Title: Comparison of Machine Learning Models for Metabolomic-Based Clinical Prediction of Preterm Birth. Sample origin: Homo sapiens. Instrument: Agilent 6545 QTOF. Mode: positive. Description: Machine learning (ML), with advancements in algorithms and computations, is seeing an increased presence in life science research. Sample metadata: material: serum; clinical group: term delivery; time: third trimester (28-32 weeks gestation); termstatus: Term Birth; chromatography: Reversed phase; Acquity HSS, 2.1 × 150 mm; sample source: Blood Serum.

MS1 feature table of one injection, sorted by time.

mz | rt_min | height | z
259.093 | 7.57 | 3.0e3 | 1
295.151 | 7.57 | 1.4e3 | -
484.292 | 7.58 | 1.1e3 | 2
506.305 | 7.58 | 8.9e2 | 2
681.438 | 7.58 | 6.6e2 | -
437.789 | 7.58 | 6.1e2 | -
550.331 | 7.58 | 6.0e2 | 2
219.135 | 7.59 | 8.4e2 | -
462.279 | 7.59 | 1.2e3 | 2
122.964 | 7.59 | 1.1e3 | -
396.240 | 7.59 | 9.5e2 | -
459.801 | 7.59 | 6.1e2 | -
158.154 | 7.60 | 2.7e3 | -
374.226 | 7.60 | 6.4e2 | -
481.814 | 7.60 | 5.8e2 | -
725.464 | 7.60 | 5.6e2 | -
302.214 | 7.60 | 8.8e2 | -
239.125 | 7.61 | 1.7e3 | -
199.132 | 7.61 | 5.3e2 | -
148.562 | 7.61 | 6.6e2 | -
637.412 | 7.61 | 6.4e2 | -
525.841 | 7.61 | 5.5e2 | -
396.742 | 7.61 | 4.6e2 | -
275.125 | 7.61 | 4.6e2 | -
301.140 | 7.62 | 1.4e3 | -
239.162 | 7.62 | 5.8e2 | -
97.969 | 7.64 | 5.3e2 | -
238.142 | 7.65 | 8.2e2 | -
221.151 | 7.65 | 4.7e2 | -
122.097 | 7.66 | 4.9e2 | -
133.557 | 7.66 | 4.6e2 | -
221.115 | 7.66 | 4.5e2 | -
147.031 | 7.67 | 6.9e2 | -
203.146 | 7.67 | 4.9e2 | -
500.378 | 7.67 | 1.1e3 | -
277.141 | 7.68 | 3.2e3 | 1
225.128 | 7.68 | 8.7e2 | -
549.356 | 7.68 | 5.8e2 | -
548.339 | 7.69 | 1.4e3 | -
315.216 | 7.70 | 2.4e3 | 1
203.104 | 7.70 | 1.3e3 | -
181.122 | 7.70 | 8.0e2 | -
206.117 | 7.71 | 2.1e3 | -
343.295 | 7.71 | 1.1e3 | -
253.140 | 7.72 | 2.7e3 | 1
285.257 | 7.72 | 1.4e3 | 1
163.039 | 7.72 | 5.9e2 | -
231.063 | 7.73 | 1.3e3 | -
297.130 | 7.73 | 6.2e2 | -
274.201 | 7.73 | 6.0e2 | -
268.188 | 7.73 | 2.4e3 | -
333.165 | 7.74 | 6.3e2 | -
252.183 | 7.74 | 5.9e2 | -
271.190 | 7.75 | 2.8e3 | 1
184.591 | 7.75 | 9.3e2 | -
289.201 | 7.75 | 2.5e3 | 1
287.172 | 7.75 | 2.4e3 | 1
132.004 | 7.75 | 1.2e3 | -
352.180 | 7.75 | 5.6e2 | -
180.101 | 7.75 | 5.2e2 | -
162.127 | 7.75 | 5.1e2 | -
191.146 | 7.75 | 4.9e2 | -
297.167 | 7.76 | 6.1e2 | -
483.254 | 7.76 | 4.9e2 | -
213.128 | 7.76 | 7.1e2 | -
88.509 | 7.76 | 5.1e2 | -
407.202 | 7.76 | 4.5e2 | -
351.177 | 7.77 | 3.2e3 | -
329.194 | 7.77 | 4.8e2 | -
223.167 | 7.78 | 5.1e2 | -
84.959 | 7.80 | 1.3e3 | -
316.188 | 7.80 | 6.6e2 | -
301.074 | 7.80 | 6.0e2 | -
172.169 | 7.82 | 1.4e3 | -
281.172 | 7.82 | 1.3e3 | -
615.260 | 7.82 | 6.0e2 | -
349.198 | 7.83 | 3.1e3 | 1
242.284 | 7.83 | 8.1e2 | -
208.065 | 7.83 | 5.0e2 | -
405.187 | 7.83 | 1.1e3 | -
214.253 | 7.83 | 1.1e3 | -
180.136 | 7.85 | 1.7e3 | -
351.215 | 7.85 | 1.4e3 | -
251.125 | 7.85 | 9.6e2 | -
209.115 | 7.85 | 5.0e2 | -
253.177 | 7.86 | 2.4e3 | 1
391.208 | 7.86 | 2.4e3 | 1
247.167 | 7.86 | 6.3e2 | -
461.273 | 7.86 | 5.2e2 | -
250.114 | 7.86 | 4.8e2 | -
230.248 | 7.86 | 2.4e3 | -
483.255 | 7.86 | 1.5e3 | 1
109.101 | 7.86 | 9.6e2 | -
224.604 | 7.86 | 4.8e2 | -
579.363 | 7.87 | 7.1e2 | -
61.007 | 7.87 | 6.3e2 | -
411.197 | 7.87 | 1.0e3 | -
337.162 | 7.88 | 7.0e2 | -
554.861 | 7.89 | 4.7e2 | -
431.260 | 7.89 | 1.5e3 | 1
535.338 | 7.89 | 1.0e3 | -
262.177 | 7.90 | 8.2e2 | -
442.336 | 7.90 | 5.6e2 | -
403.265 | 7.91 | 2.2e3 | 1
491.313 | 7.91 | 1.4e3 | -
557.340 | 7.91 | 7.3e2 | 2
503.318 | 7.91 | 1.6e3 | -
513.313 | 7.91 | 9.0e2 | 2
359.239 | 7.91 | 8.3e2 | -
510.835 | 7.91 | 4.8e2 | -
295.151 | 7.92 | 8.8e2 | -
486.362 | 7.92 | 4.8e2 | -
447.290 | 7.92 | 2.0e3 | 1
535.827 | 7.92 | 5.0e2 | -
413.136 | 7.93 | 5.2e2 | -
339.177 | 7.94 | 5.9e2 | -
162.038 | 7.94 | 5.8e2 | -
236.073 | 7.94 | 1.3e3 | -
158.519 | 7.94 | 8.8e2 | -
459.069 | 7.94 | 8.6e2 | -
175.025 | 7.94 | 6.4e2 | -
219.047 | 7.95 | 3.0e3 | 1
238.021 | 7.95 | 2.5e3 | 2
258.534 | 7.95 | 2.4e3 | 2
239.162 | 7.95 | 1.6e3 | -
179.014 | 7.95 | 1.6e3 | 2
302.999 | 7.95 | 1.6e3 | -
150.016 | 7.95 | 1.5e3 | -
315.213 | 7.95 | 1.0e3 | -
447.776 | 7.95 | 4.7e2 | -
180.963 | 7.96 | 1.1e3 | -
129.001 | 7.96 | 8.6e2 | -
266.519 | 7.96 | 8.0e2 | -
347.040 | 7.96 | 7.5e2 | 2
157.500 | 7.96 | 7.0e2 | -
150.513 | 7.96 | 6.1e2 | -
321.166 | 7.96 | 9.2e2 | -
180.012 | 7.96 | 6.5e2 | -
532.848 | 7.96 | 4.8e2 | -
469.287 | 7.97 | 9.9e2 | -
191.146 | 7.97 | 4.6e2 | -
171.027 | 7.97 | 4.6e2 | -
488.822 | 7.97 | 5.6e2 | -
385.221 | 7.98 | 2.2e3 | 1
247.178 | 7.98 | 1.9e3 | 1
367.211 | 7.98 | 1.2e3 | 1
402.247 | 7.98 | 6.0e2 | -
466.809 | 7.99 | 5.3e2 | -
379.208 | 7.99 | 5.0e2 | -
491.802 | 7.99 | 4.7e2 | -
172.169 | 8.00 | 2.5e3 | -
212.088 | 8.00 | 5.8e2 | -
273.145 | 8.01 | 1.2e3 | -
425.260 | 8.02 | 7.6e2 | -
251.162 | 8.02 | 6.4e2 | -
249.206 | 8.02 | 5.5e2 | -
469.789 | 8.02 | 5.3e2 | -
221.151 | 8.04 | 3.2e3 | 1
249.146 | 8.04 | 2.5e3 | -
385.138 | 8.04 | 7.7e2 | -
199.169 | 8.04 | 5.0e2 | -
247.130 | 8.05 | 1.3e3 | -
223.130 | 8.06 | 1.7e3 | -
225.148 | 8.06 | 1.1e3 | -
101.949 | 8.06 | 8.1e2 | -
275.161 | 8.08 | 8.3e2 | -
125.986 | 8.08 | 2.8e3 | -
209.153 | 8.08 | 6.7e2 | -
261.110 | 8.09 | 6.9e2 | -
307.187 | 8.10 | 1.2e3 | 1
178.123 | 8.11 | 1.7e3 | -
403.248 | 8.11 | 7.9e2 | -
385.221 | 8.12 | 1.3e3 | -
212.089 | 8.12 | 9.2e2 | -
367.210 | 8.12 | 1.3e3 | -
232.601 | 8.12 | 4.5e2 | -
425.214 | 8.13 | 1.5e3 | -
402.247 | 8.13 | 9.4e2 | -
225.128 | 8.14 | 4.7e2 | -
265.104 | 8.14 | 1.2e3 | -
325.161 | 8.15 | 1.1e3 | -
81.520 | 8.15 | 8.3e2 | -
271.131 | 8.15 | 5.7e2 | -
305.171 | 8.16 | 7.5e2 | -
265.141 | 8.17 | 7.7e2 | -
369.224 | 8.18 | 2.6e3 | 1
337.162 | 8.18 | 7.5e2 | -
299.182 | 8.19 | 2.9e3 | 1
305.208 | 8.19 | 8.1e2 | -
257.071 | 8.19 | 5.5e2 | -
183.069 | 8.19 | 4.8e2 | -
265.149 | 8.20 | 1.2e3 | -
285.065 | 8.20 | 9.3e2 | -
240.068 | 8.20 | 4.8e2 | -
224.096 | 8.20 | 4.7e2 | -
450.320 | 8.20 | 3.2e3 | 1
414.300 | 8.20 | 2.9e3 | 1
302.305 | 8.20 | 2.6e3 | 1
432.310 | 8.20 | 2.6e3 | 1
244.638 | 8.20 | 8.1e2 | 2
